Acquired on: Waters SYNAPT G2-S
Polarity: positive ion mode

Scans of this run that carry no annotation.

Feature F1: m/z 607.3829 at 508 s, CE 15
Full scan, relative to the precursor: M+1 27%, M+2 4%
607.383	100
607.711	1

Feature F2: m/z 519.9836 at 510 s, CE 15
86.097	11
125.000	11
184.074	100
185.077	5

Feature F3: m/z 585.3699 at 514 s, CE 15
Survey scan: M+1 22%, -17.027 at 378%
584.362	1
585.370	100
585.410	1

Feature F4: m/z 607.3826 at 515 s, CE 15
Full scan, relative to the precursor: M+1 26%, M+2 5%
104.107	1
588.708	1
607.383	100

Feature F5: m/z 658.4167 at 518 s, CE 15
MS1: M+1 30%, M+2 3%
658.417	100

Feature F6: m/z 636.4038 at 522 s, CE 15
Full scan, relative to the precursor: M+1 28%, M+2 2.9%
635.433	4
636.404	100
636.727	10

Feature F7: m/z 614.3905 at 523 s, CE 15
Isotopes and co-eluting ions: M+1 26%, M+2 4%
614.391	100

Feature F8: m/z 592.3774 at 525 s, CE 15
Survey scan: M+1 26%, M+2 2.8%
591.408	3
592.377	100
592.410	2
592.700	3

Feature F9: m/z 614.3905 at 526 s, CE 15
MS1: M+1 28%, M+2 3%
305.981	1
614.390	100

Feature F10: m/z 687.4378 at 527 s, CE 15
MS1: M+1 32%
686.430	1
687.438	100

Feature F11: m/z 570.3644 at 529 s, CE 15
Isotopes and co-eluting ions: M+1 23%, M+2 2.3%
184.074	1
510.266	1
511.266	1
570.364	100

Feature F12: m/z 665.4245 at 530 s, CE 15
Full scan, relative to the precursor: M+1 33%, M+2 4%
665.424	100

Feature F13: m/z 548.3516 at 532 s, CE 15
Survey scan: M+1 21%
184.074	1
548.351	100

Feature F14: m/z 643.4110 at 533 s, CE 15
642.056	1
642.401	1
643.411	100

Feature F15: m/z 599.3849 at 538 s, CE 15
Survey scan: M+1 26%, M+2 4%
598.379	1
599.385	100

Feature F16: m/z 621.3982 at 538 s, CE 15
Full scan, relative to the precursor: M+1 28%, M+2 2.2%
620.538	1
620.884	1
621.398	100
621.618	1
621.738	1

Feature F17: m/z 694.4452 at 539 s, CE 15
693.436	1
693.476	1
694.446	100
694.773	1

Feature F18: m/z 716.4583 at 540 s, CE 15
715.447	1
715.785	1
715.959	1
716.247	1
716.458	100

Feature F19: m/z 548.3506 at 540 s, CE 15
86.095	2
102.092	1
125.000	2
184.076	5
199.096	3
223.999	2
282.007	1
309.768	1
400.363	2
479.578	3
501.236	1
518.380	2
529.327	3
535.078	2
539.668	2
546.166	1
546.425	2
548.352	100

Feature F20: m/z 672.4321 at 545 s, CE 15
89.060	1
672.432	100

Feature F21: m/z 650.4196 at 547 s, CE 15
649.409	1
649.912	1
650.068	1
650.419	100
650.661	1
650.737	1

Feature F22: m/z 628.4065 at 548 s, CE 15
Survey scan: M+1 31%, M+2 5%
628.407	100
628.443	1

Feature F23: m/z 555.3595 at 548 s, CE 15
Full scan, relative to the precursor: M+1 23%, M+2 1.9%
554.015	2
554.346	1
554.359	1
554.683	1
554.857	1
555.014	1
555.314	1
555.359	100
555.565	1

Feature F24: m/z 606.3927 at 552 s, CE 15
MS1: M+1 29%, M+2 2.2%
184.076	1
606.393	100

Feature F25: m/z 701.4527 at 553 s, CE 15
86.096	1
125.001	1
184.074	9
247.209	1
680.095	1
701.453	100

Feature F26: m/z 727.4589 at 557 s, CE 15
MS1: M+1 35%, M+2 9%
463.251	1
641.347	1
727.459	100

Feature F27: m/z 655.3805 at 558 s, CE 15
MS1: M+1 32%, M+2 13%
654.399	1
654.415	1
654.651	1
654.907	1
655.079	1
655.168	1
655.381	100
655.416	1
655.656	1
655.749	2

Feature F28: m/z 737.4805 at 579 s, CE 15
89.059	8
133.086	12
184.075	9
445.269	6
447.261	8
489.304	6
509.302	6
514.317	6
578.694	7
601.281	7
646.065	6
662.895	7
674.408	7
703.517	8
709.746	6
727.248	6
731.080	10
737.477	100

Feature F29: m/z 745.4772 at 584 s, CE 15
89.060	9
146.980	7
184.073	38
385.273	16
397.233	6
488.147	7
490.059	7
586.043	6
599.500	7
619.063	6
621.472	11
621.486	35
622.485	33
623.498	11
625.386	10
637.192	10
726.431	7
745.473	100

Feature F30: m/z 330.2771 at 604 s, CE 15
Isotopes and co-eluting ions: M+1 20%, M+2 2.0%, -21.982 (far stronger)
67.031	88
67.056	75
117.069	47
146.995	69
147.866	56
165.844	81
168.134	75
187.149	78
189.126	91
191.215	59
195.136	72
197.953	97
236.165	72
240.267	94
249.257	81
252.208	81
299.800	72
330.274	100
